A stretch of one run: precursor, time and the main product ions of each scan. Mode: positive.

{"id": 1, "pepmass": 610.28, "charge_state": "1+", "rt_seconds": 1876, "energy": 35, "peakList": [[174.15, 4], [192.11, 3], [195.12, 17], [196.25, 2], [224.25, 3], [236.21, 8], [336.29, 2], [337.16, 2], [365.24, 14], [366.27, 5], [368.14, 12], [369.16, 3], [397.20, 100], [398.26, 27], [404.07, 2], [434.20, 3], [436.12, 13], [437.23, 3], [448.20, 99], [449.29, 26], [577.23, 25], [578.27, 7], [592.22, 3]]}

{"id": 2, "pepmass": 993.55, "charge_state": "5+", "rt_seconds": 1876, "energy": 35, "peakList": [[699.18, 18], [700.35, 31], [701.07, 21], [736.81, 18], [755.69, 17], [764.58, 64], [821.13, 42], [830.57, 23], [877.89, 13], [892.71, 20], [918.14, 23], [934.47, 20], [935.18, 22], [944.75, 57], [949.19, 39], [950.05, 16], [1048.22, 82], [1049.02, 27], [1064.42, 21], [1065.13, 34], [1104.49, 47], [1105.26, 100], [1106.28, 18], [1107.27, 72], [1114.38, 19], [1144.90, 26], [1188.49, 14], [1189.23, 22], [1207.15, 17], [1208.07, 16], [1235.87, 48], [1236.81, 20], [1273.48, 16], [1274.33, 52], [1376.32, 57], [1377.27, 47]]}

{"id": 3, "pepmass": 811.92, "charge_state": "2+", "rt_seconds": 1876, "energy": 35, "peakList": [[308.23, 3], [456.23, 2], [666.24, 16], [666.99, 18], [672.17, 3], [680.11, 51], [680.94, 62], [714.70, 3], [722.30, 2], [723.19, 20], [723.94, 5], [727.76, 4], [728.48, 9], [736.65, 59], [737.43, 100], [738.37, 3], [780.35, 3], [788.75, 20], [789.50, 3], [793.99, 14], [994.56, 2], [995.42, 4], [996.41, 3], [1065.37, 6], [1066.39, 7], [1067.38, 6], [1068.42, 2], [1164.50, 8], [1165.49, 22], [1166.46, 21], [1167.36, 4], [1221.62, 5], [1222.48, 8], [1223.50, 11], [1224.55, 3]]}

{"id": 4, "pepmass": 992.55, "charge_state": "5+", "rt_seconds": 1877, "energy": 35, "peakList": [[699.22, 24], [700.56, 33], [736.92, 15], [755.70, 17], [756.39, 13], [764.64, 54], [821.04, 35], [822.01, 11], [877.54, 15], [892.32, 13], [911.76, 28], [918.04, 26], [934.70, 32], [944.64, 58], [949.16, 45], [998.36, 16], [1048.21, 65], [1049.11, 14], [1064.79, 38], [1065.47, 13], [1104.77, 100], [1105.68, 19], [1107.21, 51], [1114.25, 14], [1144.80, 15], [1188.86, 31], [1204.35, 11], [1207.27, 22], [1235.87, 50], [1236.76, 12], [1273.52, 31], [1274.13, 27], [1274.82, 21], [1376.41, 52], [1377.25, 17], [1399.55, 10]]}

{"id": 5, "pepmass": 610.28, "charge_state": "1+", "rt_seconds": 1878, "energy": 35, "peakList": [[174.20, 4], [192.07, 2], [195.14, 19], [224.20, 2], [236.12, 9], [336.21, 2], [348.11, 2], [365.24, 15], [366.30, 5], [368.09, 13], [369.22, 2], [397.21, 100], [398.23, 25], [413.21, 2], [434.32, 2], [436.07, 15], [437.16, 2], [448.21, 97], [449.21, 24], [577.26, 24], [578.26, 9], [591.26, 4], [592.22, 3]]}

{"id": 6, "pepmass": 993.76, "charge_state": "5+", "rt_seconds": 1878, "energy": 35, "peakList": [[700.59, 42], [736.90, 19], [756.10, 16], [764.31, 23], [765.06, 34], [820.84, 22], [821.58, 25], [849.90, 14], [893.03, 17], [911.95, 21], [918.15, 24], [934.68, 30], [944.67, 41], [945.42, 17], [949.30, 55], [1048.24, 67], [1049.24, 31], [1064.81, 45], [1065.60, 15], [1104.84, 100], [1105.74, 56], [1106.94, 18], [1107.55, 31], [1108.34, 16], [1114.31, 13], [1144.73, 16], [1145.46, 20], [1188.88, 21], [1207.30, 21], [1208.18, 12], [1235.94, 34], [1236.66, 22], [1273.95, 29], [1274.79, 23], [1376.31, 33], [1377.22, 36]]}

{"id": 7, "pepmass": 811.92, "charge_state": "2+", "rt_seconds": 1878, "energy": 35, "peakList": [[308.21, 3], [538.17, 2], [666.24, 27], [666.97, 10], [671.53, 3], [680.20, 75], [680.95, 33], [722.76, 21], [723.54, 10], [727.72, 5], [728.50, 7], [736.71, 100], [737.44, 52], [780.36, 2], [788.27, 12], [788.90, 11], [793.66, 11], [794.50, 3], [994.39, 3], [995.45, 5], [1065.40, 5], [1066.36, 11], [1067.34, 4], [1164.57, 13], [1165.49, 21], [1166.49, 11], [1167.36, 2], [1221.68, 6], [1222.55, 13], [1223.50, 5], [1359.44, 2]]}

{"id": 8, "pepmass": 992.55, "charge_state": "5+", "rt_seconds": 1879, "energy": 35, "peakList": [[666.55, 12], [698.96, 11], [700.55, 45], [737.17, 17], [755.71, 11], [756.44, 11], [764.53, 49], [820.80, 27], [821.46, 25], [836.24, 13], [849.63, 12], [892.45, 21], [911.54, 30], [917.88, 18], [934.58, 43], [944.59, 41], [945.32, 11], [949.04, 56], [998.62, 18], [1048.24, 84], [1056.15, 12], [1064.39, 28], [1065.12, 12], [1104.82, 100], [1105.74, 14], [1107.12, 59], [1114.44, 20], [1144.69, 15], [1188.73, 20], [1207.12, 22], [1235.80, 47], [1245.49, 15], [1273.78, 65], [1274.78, 14], [1376.06, 24], [1376.90, 31]]}

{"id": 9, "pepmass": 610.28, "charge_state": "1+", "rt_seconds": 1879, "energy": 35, "peakList": [[174.18, 3], [192.11, 3], [195.05, 18], [224.05, 4], [236.19, 10], [336.25, 3], [348.36, 3], [365.22, 14], [366.19, 5], [368.11, 12], [369.19, 2], [380.19, 2], [397.18, 99], [398.23, 25], [404.25, 2], [434.23, 4], [436.09, 13], [437.24, 2], [448.15, 100], [449.18, 22], [577.21, 24], [578.35, 8], [591.23, 2], [592.20, 3]]}

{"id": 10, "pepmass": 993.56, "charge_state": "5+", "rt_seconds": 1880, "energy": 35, "peakList": [[666.14, 12], [699.26, 17], [700.28, 20], [756.07, 12], [764.50, 48], [765.40, 17], [820.80, 20], [821.51, 26], [830.65, 17], [877.78, 12], [892.60, 19], [911.86, 17], [918.13, 19], [934.69, 30], [935.73, 15], [944.76, 39], [949.12, 36], [1048.31, 70], [1049.29, 15], [1064.79, 36], [1065.60, 17], [1104.85, 100], [1105.82, 34], [1106.74, 14], [1107.41, 52], [1114.32, 13], [1144.98, 29], [1188.84, 22], [1189.61, 14], [1207.35, 20], [1235.77, 35], [1236.60, 16], [1273.94, 35], [1274.80, 22], [1376.09, 15], [1376.86, 36]]}

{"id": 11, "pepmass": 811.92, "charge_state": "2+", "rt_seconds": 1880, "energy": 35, "peakList": [[308.20, 3], [658.13, 2], [666.21, 21], [667.00, 10], [671.95, 3], [680.26, 64], [681.03, 25], [722.79, 14], [723.58, 8], [727.67, 5], [728.42, 6], [736.76, 100], [737.50, 36], [780.30, 2], [788.29, 14], [789.07, 8], [793.25, 4], [793.93, 8], [994.39, 3], [995.39, 5], [1065.38, 5], [1066.40, 10], [1067.43, 4], [1137.45, 2], [1164.48, 10], [1165.46, 22], [1166.53, 8], [1221.60, 5], [1222.49, 12], [1223.48, 6]]}

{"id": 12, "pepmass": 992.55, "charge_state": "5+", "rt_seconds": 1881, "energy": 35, "peakList": [[699.15, 12], [700.52, 45], [736.61, 10], [755.60, 10], [764.51, 41], [820.76, 12], [821.47, 24], [830.40, 15], [849.45, 13], [892.52, 14], [902.26, 9], [911.46, 12], [918.06, 19], [934.69, 30], [944.70, 28], [949.20, 44], [1047.88, 44], [1048.68, 41], [1064.87, 21], [1065.63, 10], [1104.77, 100], [1105.59, 18], [1106.78, 11], [1107.46, 46], [1145.10, 21], [1187.69, 17], [1188.89, 15], [1207.05, 13], [1207.81, 11], [1235.39, 10], [1236.24, 34], [1245.35, 12], [1273.87, 36], [1274.71, 18], [1376.38, 37], [1377.05, 13]]}

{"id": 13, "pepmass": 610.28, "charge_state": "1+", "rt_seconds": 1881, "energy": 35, "peakList": [[174.16, 3], [192.24, 2], [195.23, 16], [196.24, 3], [224.27, 3], [236.27, 8], [336.20, 3], [365.22, 15], [366.22, 5], [368.26, 12], [369.32, 3], [380.18, 3], [397.26, 98], [398.29, 28], [413.27, 2], [434.24, 4], [436.06, 13], [437.23, 2], [448.20, 100], [449.20, 27], [577.31, 23], [578.36, 10], [592.25, 3]]}

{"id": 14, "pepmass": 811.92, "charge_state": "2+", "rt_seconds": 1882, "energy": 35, "peakList": [[308.24, 3], [666.24, 25], [667.05, 14], [671.59, 4], [680.19, 71], [680.97, 48], [722.98, 24], [723.98, 4], [727.72, 7], [728.54, 9], [736.74, 100], [737.45, 61], [780.52, 2], [788.54, 25], [789.41, 3], [793.40, 6], [794.02, 10], [794.94, 2], [994.41, 4], [995.43, 5], [1065.42, 6], [1066.47, 10], [1067.41, 4], [1137.54, 2], [1164.50, 10], [1165.47, 26], [1166.50, 16], [1167.60, 2], [1221.47, 6], [1222.49, 13], [1223.52, 7], [1224.52, 3]]}

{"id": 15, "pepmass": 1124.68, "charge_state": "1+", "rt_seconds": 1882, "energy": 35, "peakList": [[863.44, 4], [864.53, 4], [899.52, 2], [949.55, 2], [994.52, 6], [995.62, 8], [1037.54, 3], [1038.57, 6], [1065.55, 70], [1066.55, 100], [1067.56, 5], [1095.58, 3], [1096.66, 3], [1105.60, 16], [1106.61, 27]]}

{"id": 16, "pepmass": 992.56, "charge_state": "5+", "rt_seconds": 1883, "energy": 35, "peakList": [[699.44, 25], [700.42, 58], [736.93, 20], [755.60, 27], [764.53, 66], [792.66, 11], [821.02, 56], [830.82, 21], [849.53, 45], [911.55, 22], [918.15, 32], [934.57, 43], [944.64, 47], [949.13, 48], [998.52, 13], [1048.18, 100], [1049.14, 19], [1064.72, 41], [1065.59, 11], [1104.46, 74], [1105.14, 79], [1107.10, 62], [1107.81, 20], [1114.17, 25], [1144.78, 46], [1182.81, 14], [1188.37, 27], [1189.11, 27], [1207.40, 27], [1208.29, 14], [1235.80, 49], [1236.72, 16], [1273.86, 69], [1274.66, 27], [1376.41, 65], [1377.12, 25]]}

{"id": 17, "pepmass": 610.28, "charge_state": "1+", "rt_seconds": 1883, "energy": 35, "peakList": [[174.18, 3], [192.17, 2], [195.06, 18], [224.21, 2], [236.14, 8], [336.23, 3], [348.16, 3], [365.22, 14], [366.28, 6], [368.12, 12], [369.17, 3], [397.22, 98], [398.22, 26], [434.20, 4], [435.52, 2], [436.20, 11], [437.29, 3], [448.20, 100], [449.27, 25], [577.22, 23], [578.28, 10], [591.25, 2]]}

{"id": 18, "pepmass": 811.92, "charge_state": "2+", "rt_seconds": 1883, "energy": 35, "peakList": [[308.19, 2], [666.20, 17], [667.03, 7], [679.92, 16], [680.56, 49], [681.47, 3], [722.83, 12], [723.60, 5], [728.14, 5], [736.99, 100], [788.37, 11], [788.99, 7], [793.41, 3], [794.03, 6], [994.41, 2], [995.45, 5], [1065.37, 4], [1066.39, 8], [1067.44, 3], [1164.42, 7], [1165.45, 18], [1166.47, 8], [1221.70, 4], [1222.54, 9], [1223.56, 5]]}

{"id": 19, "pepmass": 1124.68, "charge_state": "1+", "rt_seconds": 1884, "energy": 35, "peakList": [[863.52, 2], [864.49, 4], [949.62, 2], [994.47, 3], [995.51, 9], [1038.58, 5], [1062.69, 2], [1065.65, 33], [1066.58, 100], [1067.66, 7], [1096.68, 3], [1105.80, 9], [1106.62, 25]]}

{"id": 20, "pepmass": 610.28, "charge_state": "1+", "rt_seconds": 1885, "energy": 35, "peakList": [[174.15, 3], [192.09, 3], [195.11, 18], [196.19, 2], [224.18, 2], [236.18, 11], [336.23, 2], [337.21, 3], [348.20, 2], [365.22, 14], [366.20, 5], [368.18, 12], [369.26, 2], [380.18, 2], [397.22, 100], [398.30, 27], [413.25, 2], [434.11, 4], [436.07, 11], [437.25, 3], [448.20, 100], [449.22, 22], [577.27, 25], [578.24, 9], [591.27, 3], [592.24, 3]]}

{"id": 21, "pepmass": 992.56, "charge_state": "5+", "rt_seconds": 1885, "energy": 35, "peakList": [[699.27, 22], [700.38, 56], [701.18, 27], [736.75, 30], [755.99, 27], [764.39, 62], [765.04, 21], [821.21, 49], [830.38, 20], [835.98, 17], [849.63, 21], [877.63, 16], [892.29, 20], [893.03, 17], [911.66, 24], [917.95, 30], [934.44, 42], [935.16, 20], [944.56, 63], [949.13, 57], [1048.22, 89], [1064.54, 73], [1104.47, 76], [1105.14, 100], [1107.08, 52], [1107.78, 15], [1114.30, 27], [1188.55, 23], [1189.37, 47], [1207.30, 34], [1235.78, 49], [1245.14, 16], [1273.79, 92], [1367.23, 23], [1376.43, 67], [1377.26, 24]]}

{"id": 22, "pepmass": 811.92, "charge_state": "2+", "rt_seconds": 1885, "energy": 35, "peakList": [[308.17, 5], [439.14, 3], [555.48, 2], [658.09, 4], [666.16, 19], [666.97, 23], [671.59, 4], [680.21, 68], [680.81, 37], [681.43, 14], [683.04, 3], [714.44, 3], [723.02, 32], [727.89, 9], [728.82, 6], [736.75, 100], [737.45, 84], [788.55, 22], [789.38, 5], [793.73, 10], [794.47, 6], [994.44, 4], [995.40, 6], [996.43, 3], [1065.33, 5], [1066.38, 10], [1067.55, 8], [1164.50, 14], [1165.44, 27], [1166.43, 20], [1167.49, 3], [1221.46, 7], [1222.53, 15], [1223.52, 10], [1224.49, 3], [1360.49, 3]]}

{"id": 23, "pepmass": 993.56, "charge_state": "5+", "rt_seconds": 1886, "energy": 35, "peakList": [[699.09, 18], [700.35, 31], [701.13, 30], [756.19, 23], [764.69, 48], [821.11, 44], [830.55, 15], [849.83, 13], [892.80, 19], [918.08, 21], [934.45, 25], [935.11, 22], [944.48, 23], [945.17, 26], [948.95, 22], [949.59, 37], [1048.21, 62], [1049.05, 15], [1064.80, 28], [1065.56, 19], [1104.79, 100], [1105.73, 31], [1106.85, 22], [1107.60, 58], [1114.14, 13], [1144.82, 22], [1188.88, 32], [1207.48, 23], [1235.80, 39], [1236.82, 18], [1245.36, 18], [1273.61, 22], [1274.31, 35], [1376.35, 40], [1377.13, 23], [1377.78, 13]]}

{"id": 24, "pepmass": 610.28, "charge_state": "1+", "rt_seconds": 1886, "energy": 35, "peakList": [[174.16, 4], [192.22, 3], [195.07, 17], [196.18, 2], [224.14, 3], [236.22, 10], [336.27, 3], [365.13, 15], [366.25, 5], [368.32, 11], [369.28, 2], [397.22, 100], [398.29, 27], [434.16, 2], [436.16, 13], [437.29, 2], [448.16, 100], [449.25, 23], [577.21, 23], [578.34, 8], [591.29, 2], [592.24, 3]]}

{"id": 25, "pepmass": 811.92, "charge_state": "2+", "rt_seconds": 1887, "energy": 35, "peakList": [[308.21, 4], [421.20, 2], [439.21, 2], [666.26, 27], [667.01, 13], [671.56, 3], [680.20, 68], [680.97, 43], [682.62, 2], [722.79, 24], [723.53, 13], [727.80, 7], [728.42, 5], [729.07, 3], [736.73, 100], [737.46, 71], [788.53, 20], [789.32, 3], [793.28, 6], [794.12, 8], [994.33, 4], [995.36, 6], [996.49, 3], [1065.38, 6], [1066.44, 11], [1067.42, 6], [1137.53, 2], [1164.41, 11], [1165.46, 25], [1166.45, 12], [1167.46, 3], [1221.66, 8], [1222.54, 12], [1223.49, 9], [1224.50, 3], [1359.37, 2]]}

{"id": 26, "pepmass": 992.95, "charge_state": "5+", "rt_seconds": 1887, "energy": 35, "peakList": [[700.46, 33], [736.91, 27], [756.02, 17], [764.35, 45], [764.97, 14], [820.87, 39], [830.39, 17], [849.38, 13], [892.38, 15], [911.63, 20], [917.60, 24], [918.33, 15], [934.44, 24], [935.41, 17], [944.91, 24], [948.98, 36], [949.65, 22], [998.78, 26], [1048.12, 100], [1064.61, 36], [1104.59, 75], [1105.19, 37], [1107.13, 45], [1107.88, 17], [1113.93, 13], [1144.85, 23], [1187.93, 14], [1188.70, 21], [1207.84, 12], [1235.75, 54], [1236.67, 17], [1273.70, 57], [1274.35, 33], [1292.78, 12], [1376.42, 76], [1416.45, 12]]}

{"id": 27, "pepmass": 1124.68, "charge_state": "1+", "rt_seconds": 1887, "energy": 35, "peakList": [[863.44, 3], [864.38, 3], [949.50, 2], [994.55, 7], [995.57, 9], [1037.61, 5], [1038.64, 7], [1062.62, 2], [1065.52, 79], [1066.56, 100], [1067.51, 6], [1095.57, 2], [1096.59, 3], [1105.62, 18], [1106.59, 26]]}

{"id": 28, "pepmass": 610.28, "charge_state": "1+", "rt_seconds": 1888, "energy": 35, "peakList": [[174.21, 3], [195.17, 18], [224.24, 4], [236.17, 9], [337.18, 2], [365.26, 14], [366.24, 5], [368.23, 12], [369.21, 3], [380.05, 2], [397.26, 100], [398.26, 21], [434.17, 3], [436.15, 13], [437.24, 3], [448.21, 97], [449.32, 25], [577.22, 23], [578.19, 7], [591.18, 2], [592.18, 3]]}

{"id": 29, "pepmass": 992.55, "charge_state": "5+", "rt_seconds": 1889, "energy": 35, "peakList": [[699.18, 26], [700.58, 62], [736.84, 14], [755.54, 16], [756.18, 27], [764.50, 71], [820.86, 36], [821.72, 24], [892.60, 23], [911.74, 27], [918.05, 30], [934.60, 38], [944.75, 68], [949.21, 56], [1047.84, 25], [1048.53, 76], [1064.69, 45], [1104.50, 84], [1105.16, 100], [1106.68, 22], [1107.43, 63], [1114.11, 15], [1144.59, 38], [1145.36, 17], [1187.60, 17], [1188.47, 21], [1189.46, 17], [1207.01, 15], [1207.78, 17], [1235.59, 27], [1236.22, 31], [1245.41, 18], [1273.92, 68], [1274.82, 18], [1376.38, 52], [1377.27, 26]]}

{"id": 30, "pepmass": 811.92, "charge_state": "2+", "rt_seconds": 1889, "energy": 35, "peakList": [[308.25, 4], [657.58, 3], [666.12, 18], [666.97, 10], [671.46, 2], [680.19, 58], [680.97, 32], [722.75, 20], [723.50, 10], [728.03, 8], [728.90, 3], [736.73, 100], [737.45, 51], [788.51, 19], [793.24, 5], [794.09, 10], [994.55, 5], [995.48, 4], [1065.46, 4], [1066.48, 10], [1067.51, 3], [1137.47, 3], [1164.48, 11], [1165.43, 25], [1166.53, 14], [1221.57, 5], [1222.54, 13], [1223.55, 5], [1224.45, 2]]}

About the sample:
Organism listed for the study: Spinacia oleracea
Mass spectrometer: LTQ-FT (Thermo Fisher Scientific)
This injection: cultivar: Kanaji; tissue: leaf; treatment: UV cut film; organism: Spinacia oleracea
Accession: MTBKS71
